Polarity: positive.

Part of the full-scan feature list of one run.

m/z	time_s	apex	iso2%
337.231	604	1.4e2	-
518.320	626	1.2e2	-
140.986	647	1.1e2	-
140.989	659	1.1e2	-
138.978	673	1.4e2	-
520.335	674	2.4e2	7
184.984	674	1.5e2	-
478.289	683	1.1e2	-
140.989	685	1.1e2	-
140.988	696	1.1e2	-
243.882	701	1.1e2	-
140.992	706	1.1e2	-
397.378	706	1.2e2	-
100.506	708	5.1e2	-
112.015	714	2.2e2	-
496.334	714	2.0e2	11
397.377	716	1.1e2	-
111.016	720	5.0e2	-
335.253	743	2.3e2	-
447.244	743	1.2e2	-
503.164	744	1.1e2	-
149.022	761	2.3e2	-
140.991	773	1.1e2	-
182.960	777	1.1e2	-
243.881	784	1.2e2	-
353.262	790	3.9e2	-
182.959	793	1.1e2	-
243.881	811	1.2e2	-
280.246	841	1.6e2	-
279.226	843	3.2e2	-
335.147	844	1.1e2	-
355.278	849	2.4e2	-
617.411	850	2.5e2	17
383.248	850	1.5e2	-
616.405	851	3.1e2	-
600.409	851	2.5e2	13
599.403	851	2.9e2	-
615.399	851	2.3e2	-
633.408	852	3.2e2	17
263.232	854	1.8e2	-
